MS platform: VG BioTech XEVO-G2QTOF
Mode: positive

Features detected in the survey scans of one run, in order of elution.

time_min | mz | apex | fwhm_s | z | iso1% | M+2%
8.72 | 284.912 | 4.7e2 | 1 | - | - | -
8.72 | 130.967 | 5.4e2 | 4 | - | - | -
8.73 | 140.996 | 6.0e2 | 2 | - | - | -
8.73 | 241.882 | 3.7e2 | 2 | - | - | -
8.73 | 182.988 | 5.5e2 | 1 | - | - | -
8.73 | 140.999 | 3.5e2 | 1 | - | - | -
8.74 | 154.991 | 5.1e2 | 2 | - | - | -
8.74 | 128.952 | 5.1e2 | 1 | - | - | -
8.74 | 169.979 | 4.5e2 | 4 | - | - | -
8.74 | 171.150 | 5.7e2 | 1 | - | - | -
8.75 | 116.072 | 4.8e2 | 3 | - | - | -
8.75 | 110.522 | 4.4e2 | 1 | - | - | -
8.75 | 518.328 | 7.2e2 | 2 | - | - | -
8.75 | 284.911 | 5.9e2 | 2 | - | - | -
8.76 | 91.504 | 6.6e2 | 4 | - | - | -
8.76 | 115.965 | 3.8e2 | 2 | - | - | -
8.76 | 182.986 | 7.2e2 | 4 | - | - | -
8.76 | 156.992 | 4.3e2 | 1 | - | - | -
8.77 | 182.962 | 3.8e2 | 4 | - | - | -
8.77 | 128.952 | 5.1e2 | 2 | - | - | -
8.78 | 143.959 | 4.8e2 | 3 | - | - | -
8.78 | 91.507 | 7.3e2 | 0 | - | - | -
8.78 | 156.990 | 4.5e2 | 2 | - | - | -
8.79 | 156.993 | 3.8e2 | 3 | - | - | -
8.79 | 182.988 | 5.2e2 | 1 | - | - | -
8.79 | 154.992 | 4.2e2 | 0 | - | - | -
8.79 | 99.093 | 4.0e2 | 0 | - | - | -
8.79 | 131.535 | 3.6e2 | 2 | - | - | -
8.80 | 169.978 | 3.5e2 | 1 | - | - | -
8.80 | 182.986 | 6.7e2 | 4 | - | - | -
8.82 | 241.884 | 4.1e2 | 0 | - | - | -
8.83 | 110.521 | 4.0e2 | 3 | - | - | -
8.83 | 243.886 | 3.5e2 | 3 | - | - | -
8.85 | 116.071 | 4.3e2 | 4 | - | - | -
8.85 | 213.151 | 4.0e2 | 3 | - | - | -
8.86 | 171.148 | 4.8e2 | 0 | - | - | -
8.87 | 128.951 | 3.8e2 | 1 | - | - | -
8.87 | 181.122 | 7.5e2 | 3 | - | - | -
8.87 | 223.991 | 4.1e2 | 1 | - | - | -
8.87 | 110.524 | 3.8e2 | 2 | - | - | -
8.88 | 141.983 | 6.6e2 | 2 | - | - | -
8.88 | 158.004 | 3.5e2 | 5 | - | - | -
8.88 | 91.505 | 6.6e2 | 4 | - | - | -
8.88 | 476.286 | 4.3e2 | 1 | - | - | -
8.89 | 113.965 | 3.8e2 | 0 | - | - | -
8.89 | 91.501 | 3.7e2 | 1 | - | - | -
8.90 | 91.505 | 6.7e2 | 1 | - | - | -
8.90 | 284.912 | 6.1e2 | 7 | - | - | -
8.90 | 99.514 | 4.0e2 | 1 | - | - | -
8.90 | 89.507 | 8.1e2 | 2 | - | - | -
8.91 | 113.965 | 3.8e2 | 1 | - | - | -
8.91 | 156.992 | 4.7e2 | 1 | - | - | -
8.92 | 182.963 | 4.7e2 | 2 | - | - | -
8.92 | 165.983 | 3.6e2 | 1 | - | - | -
8.92 | 140.996 | 6.4e2 | 2 | - | - | -
8.92 | 92.505 | 3.6e2 | 1 | - | - | -
8.93 | 241.885 | 4.4e2 | 1 | - | - | -
8.93 | 284.909 | 3.8e2 | 1 | - | - | -
8.93 | 91.504 | 7.5e2 | 2 | - | - | -
8.94 | 223.987 | 4.2e2 | 2 | - | - | -
8.94 | 520.325 | 3.4e2 | 1 | - | - | -
8.94 | 476.273 | 6.4e2 | 1 | 1 | 38 | -
8.94 | 286.627 | 3.5e2 | 1 | - | - | -
8.94 | 128.950 | 4.4e2 | 2 | - | - | -
8.94 | 182.962 | 3.8e2 | 1 | - | - | -
8.95 | 169.978 | 3.6e2 | 1 | - | - | -
8.95 | 91.500 | 6.0e2 | 0 | - | - | -
8.95 | 99.512 | 3.4e2 | 1 | - | - | -
8.95 | 141.958 | 4.7e2 | 3 | 1 | 12 | -
8.95 | 116.071 | 4.2e2 | 1 | - | - | -
8.96 | 131.534 | 3.4e2 | 3 | - | - | -
8.97 | 130.967 | 4.9e2 | 4 | - | - | -
8.97 | 115.965 | 3.3e2 | 2 | - | - | -
8.98 | 284.911 | 4.8e2 | 0 | - | - | -
8.98 | 128.954 | 3.3e2 | 2 | - | - | -
8.98 | 241.883 | 3.6e2 | 1 | - | - | -
8.99 | 110.522 | 3.4e2 | 1 | - | - | -
8.99 | 91.505 | 5.2e2 | 1 | - | - | -
8.99 | 131.534 | 4.9e2 | 1 | - | - | -
8.99 | 223.990 | 4.0e2 | 4 | - | - | -
8.99 | 284.914 | 4.4e2 | 1 | - | - | -
9.00 | 143.959 | 4.0e2 | 3 | - | - | -
9.00 | 241.887 | 3.7e2 | 1 | - | - | -
9.01 | 90.501 | 6.0e2 | 2 | - | - | -
9.01 | 91.503 | 7.4e2 | 1 | - | - | -
9.01 | 114.018 | 3.6e2 | 1 | - | - | -
9.02 | 182.962 | 3.4e2 | 3 | - | - | -
9.02 | 91.505 | 6.0e2 | 1 | - | - | -
9.02 | 128.952 | 4.0e2 | 3 | - | - | -
9.03 | 112.523 | 4.7e2 | 1 | - | - | -
9.03 | 116.072 | 4.7e2 | 1 | - | - | -
9.04 | 241.886 | 3.9e2 | 2 | - | - | -
9.04 | 156.992 | 4.0e2 | 1 | - | - | -
9.04 | 90.499 | 3.7e2 | 1 | - | - | -
9.05 | 91.505 | 6.5e2 | 0 | - | - | -
9.05 | 143.960 | 4.0e2 | 4 | - | - | -
9.06 | 182.965 | 5.4e2 | 1 | - | - | -
9.06 | 154.991 | 4.2e2 | 2 | - | - | -
9.06 | 128.951 | 4.2e2 | 1 | - | - | -
9.06 | 91.503 | 7.1e2 | 1 | - | - | -
9.06 | 102.129 | 4.8e2 | 2 | - | - | -
9.06 | 140.997 | 6.0e2 | 3 | - | - | -
9.07 | 182.961 | 3.8e2 | 2 | - | - | -
9.07 | 156.991 | 3.9e2 | 1 | - | - | -
9.08 | 282.912 | 3.4e2 | 2 | - | - | -
9.08 | 99.513 | 4.8e2 | 1 | - | - | -
9.08 | 154.992 | 3.8e2 | 2 | - | - | -
9.09 | 284.911 | 5.4e2 | 2 | - | - | -
9.09 | 165.985 | 3.7e2 | 2 | - | - | -
9.09 | 143.958 | 3.4e2 | 1 | - | - | -
9.10 | 90.497 | 3.3e2 | 1 | - | - | -
9.10 | 131.534 | 3.5e2 | 1 | - | - | -
9.10 | 91.507 | 5.1e2 | 1 | - | - | -
9.10 | 256.918 | 4.1e2 | 1 | - | - | -
9.10 | 110.523 | 3.4e2 | 3 | - | - | -
9.11 | 159.965 | 3.8e2 | 1 | - | - | -
9.11 | 223.990 | 4.8e2 | 1 | - | - | -
9.11 | 169.978 | 3.8e2 | 5 | - | - | -
9.11 | 182.986 | 6.4e2 | 5 | - | - | -
9.12 | 91.500 | 3.5e2 | 1 | - | - | -
9.12 | 140.996 | 5.6e2 | 5 | - | - | -
9.13 | 241.887 | 4.1e2 | 2 | - | - | -
9.13 | 91.509 | 3.6e2 | 1 | - | - | -
9.14 | 256.917 | 4.3e2 | 1 | - | - | -
9.14 | 99.513 | 5.1e2 | 1 | - | - | -
9.15 | 182.963 | 4.4e2 | 2 | - | - | -
9.15 | 128.952 | 3.9e2 | 1 | - | - | -
9.15 | 243.881 | 3.4e2 | 1 | - | - | -
9.15 | 171.148 | 3.4e2 | 2 | - | - | -
9.15 | 113.965 | 3.5e2 | 1 | - | - | -
9.16 | 130.967 | 4.6e2 | 2 | - | - | -
9.17 | 90.497 | 3.6e2 | 3 | - | - | -
9.17 | 186.982 | 7.4e2 | 2 | - | - | -
9.17 | 223.991 | 4.7e2 | 2 | - | - | -
9.17 | 156.993 | 4.2e2 | 1 | - | - | -
9.17 | 110.524 | 4.6e2 | 1 | - | - | -
9.17 | 241.887 | 3.5e2 | 2 | 1 | 25 | -
9.18 | 91.505 | 6.9e2 | 2 | - | - | -
9.18 | 186.984 | 7.5e2 | 1 | - | - | -
9.18 | 140.998 | 6.4e2 | 1 | - | - | -
9.18 | 282.913 | 3.7e2 | 2 | - | - | -
9.18 | 89.504 | 5.2e2 | 1 | - | - | -
9.18 | 243.887 | 3.7e2 | 2 | - | - | -
9.18 | 154.990 | 4.2e2 | 1 | - | - | -
9.18 | 130.967 | 3.9e2 | 1 | - | - | -
9.18 | 256.919 | 3.6e2 | 2 | - | - | -
9.19 | 116.074 | 3.4e2 | 1 | - | - | -
9.19 | 182.987 | 5.7e2 | 5 | - | - | -
9.19 | 223.990 | 6.9e2 | 2 | - | - | -
9.19 | 241.883 | 3.8e2 | 1 | - | - | -
9.20 | 143.961 | 4.8e2 | 3 | - | - | -
9.21 | 141.960 | 6.8e2 | 1 | - | - | -
9.21 | 186.982 | 6.9e2 | 2 | - | - | -
9.21 | 182.960 | 4.4e2 | 1 | - | - | -
9.21 | 171.152 | 3.4e2 | 0 | - | - | -
9.22 | 91.506 | 5.7e2 | 2 | - | - | -
9.22 | 284.912 | 5.9e2 | 4 | - | - | -
9.22 | 110.523 | 4.4e2 | 1 | - | - | -
9.22 | 130.967 | 3.5e2 | 0 | - | - | -
9.23 | 186.980 | 6.0e2 | 1 | - | - | -
9.23 | 243.885 | 4.3e2 | 2 | - | - | -
9.24 | 182.963 | 4.1e2 | 4 | - | - | -
9.24 | 195.994 | 3.7e2 | 0 | - | - | -
9.24 | 171.149 | 3.7e2 | 2 | - | - | -
9.25 | 116.072 | 5.3e2 | 0 | - | - | -
9.26 | 284.913 | 7.2e2 | 3 | - | - | -
9.26 | 186.982 | 6.7e2 | 3 | - | - | -
9.26 | 241.886 | 4.8e2 | 2 | - | - | -
9.27 | 141.958 | 3.6e2 | 1 | - | - | -
9.27 | 223.988 | 5.5e2 | 0 | - | - | -
9.27 | 143.959 | 4.2e2 | 1 | - | - | -
9.28 | 114.018 | 4.2e2 | 1 | - | - | -
9.28 | 109.523 | 3.5e2 | 1 | - | - | -
9.28 | 169.980 | 3.7e2 | 0 | - | - | -
9.28 | 154.993 | 3.7e2 | 3 | - | - | -
9.29 | 223.989 | 6.0e2 | 1 | - | - | -
9.29 | 91.505 | 7.2e2 | 1 | - | - | -
9.29 | 110.522 | 3.5e2 | 1 | - | - | -
9.29 | 141.959 | 8.1e2 | 2 | - | - | -
9.29 | 90.500 | 4.8e2 | 1 | - | - | -
9.29 | 182.961 | 4.0e2 | 2 | - | - | -
9.30 | 171.151 | 3.3e2 | 1 | - | - | -
9.31 | 165.982 | 3.8e2 | 1 | - | - | -
9.31 | 284.913 | 6.3e2 | 1 | - | - | -
9.31 | 182.986 | 5.8e2 | 3 | - | - | -
9.32 | 116.070 | 4.8e2 | 1 | - | - | -
9.32 | 286.908 | 3.6e2 | 1 | - | - | -
9.32 | 90.499 | 4.3e2 | 1 | - | - | -
9.33 | 128.951 | 3.8e2 | 1 | - | - | -
9.33 | 284.913 | 6.0e2 | 3 | - | - | -
9.34 | 182.965 | 4.8e2 | 5 | - | - | -
9.35 | 158.003 | 3.8e2 | 3 | - | - | -
9.37 | 478.298 | 3.7e2 | 3 | - | - | -
9.37 | 110.523 | 3.7e2 | 2 | - | - | -
9.38 | 186.958 | 8.2e2 | 2 | - | - | -
9.38 | 171.151 | 3.5e2 | 2 | - | - | -
9.39 | 142.993 | 3.4e2 | 4 | - | - | -
9.39 | 140.996 | 6.6e2 | 5 | - | - | -
9.39 | 156.995 | 3.7e2 | 2 | - | - | -
9.39 | 195.996 | 3.4e2 | 3 | - | - | -
